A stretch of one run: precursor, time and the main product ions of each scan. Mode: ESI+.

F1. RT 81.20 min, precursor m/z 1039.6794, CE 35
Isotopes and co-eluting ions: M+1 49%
<Mz>502.4330 503.5137 520.3457 521.5312 681.6174 773.6657 1021.9756</Mz>
<abundance>31.3 10.6 100.0 31.0 2.5 2.3 5.8</abundance>

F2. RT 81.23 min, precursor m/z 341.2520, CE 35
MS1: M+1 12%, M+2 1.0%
<Mz>108.9666 120.9904 135.0267 146.9992 149.0488 247.2623 305.2654 323.2767</Mz>
<abundance>2.6 3.2 3.7 3.1 2.6 5.0 3.0 100.0</abundance>

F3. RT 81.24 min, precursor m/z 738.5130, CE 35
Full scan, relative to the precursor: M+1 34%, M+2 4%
<Mz>597.5667 598.5723</Mz>
<abundance>100.0 47.8</abundance>

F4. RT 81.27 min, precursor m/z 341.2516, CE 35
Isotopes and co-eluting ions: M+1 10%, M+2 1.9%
<Mz>108.9697 121.0500 135.0297 147.0477 149.1079 161.0506 305.2837 323.2771</Mz>
<abundance>2.2 3.4 4.2 2.3 2.7 2.6 3.2 100.0</abundance>

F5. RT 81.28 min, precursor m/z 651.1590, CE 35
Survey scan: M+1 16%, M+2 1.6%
<Mz>271.0705 272.1448 433.0839 434.1585 476.2155 519.1498 520.1717 565.2291 566.3248 633.6390 634.6170</Mz>
<abundance>100.0 39.1 2.9 3.3 3.1 58.0 45.0 6.1 2.9 6.1 3.0</abundance>

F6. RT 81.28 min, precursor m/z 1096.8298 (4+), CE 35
<Mz>898.2826 985.1536 1023.1927 1023.9080 1047.5168 1069.3818 1081.3541 1084.5078 1140.6260 1141.4260 1143.0848 1192.6077 1216.4561 1239.0018 1239.9750 1243.3649 1254.3062 1255.0747 1289.0547 1289.9452 1345.9420 1346.7504</Mz>
<abundance>20.3 22.1 30.5 26.2 20.6 14.2 100.0 13.0 28.2 26.6 22.6 21.4 15.3 57.2 14.8 14.2 15.0 14.9 34.0 13.8 15.9 20.0</abundance>

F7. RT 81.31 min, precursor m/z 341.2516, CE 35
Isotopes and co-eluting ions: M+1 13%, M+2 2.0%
<Mz>120.9834 134.9967 149.0529 175.1395 217.1928 231.1638 245.2136 247.2818 305.3117 323.2373</Mz>
<abundance>3.9 5.1 2.6 2.2 2.8 2.5 2.1 6.4 2.4 100.0</abundance>

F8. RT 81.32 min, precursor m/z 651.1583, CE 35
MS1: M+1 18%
<Mz>271.0641 272.1620 403.3013 433.0427 434.0682 476.0850 519.1209 520.2716 563.9065 565.1782 566.0999 633.5905 634.5002</Mz>
<abundance>100.0 42.3 3.4 3.9 3.0 3.1 48.1 45.6 2.2 3.7 2.2 5.6 4.0</abundance>

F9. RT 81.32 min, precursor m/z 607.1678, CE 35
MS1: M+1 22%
<Mz>271.0624 438.3708 475.2074 588.5142 589.4140 597.3300</Mz>
<abundance>100.0 2.1 68.8 4.0 12.2 2.4</abundance>

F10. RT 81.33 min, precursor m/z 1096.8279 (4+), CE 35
<Mz>621.0728 859.9175 897.9382 985.3987 1023.1123 1023.8370 1047.0397 1069.4720 1081.0325 1081.6929 1142.4691 1192.4237 1216.7102 1238.6180 1239.4932 1240.4440 1243.4519 1254.8000 1289.4637 1297.1394 1346.0563 1404.1689</Mz>
<abundance>31.5 25.1 30.6 36.1 28.1 28.2 34.8 26.2 50.3 97.6 17.3 41.0 17.2 15.4 100.0 31.5 21.1 29.8 37.2 19.1 29.2 14.8</abundance>

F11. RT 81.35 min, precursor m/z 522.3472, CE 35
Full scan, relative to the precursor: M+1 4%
<Mz>183.9983 185.0399 186.1074 473.4550 503.4299 504.4977</Mz>
<abundance>100.0 31.1 12.3 2.4 68.4 35.8</abundance>

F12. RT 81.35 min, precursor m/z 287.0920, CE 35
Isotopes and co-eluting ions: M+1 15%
<Mz>200.9825 202.9146 278.0564</Mz>
<abundance>2.2 100.0 3.0</abundance>

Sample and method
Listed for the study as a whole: Petroselinum crispum, blank sample
Acquired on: LTQ-FT (Thermo Fisher Scientific)
This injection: cultivar: Paramount; treatment: cultivation shelf grown, 34S labeled; tissue: shoot; organism: Petroselinum crispum
Project: LC-MS analysis of parsley
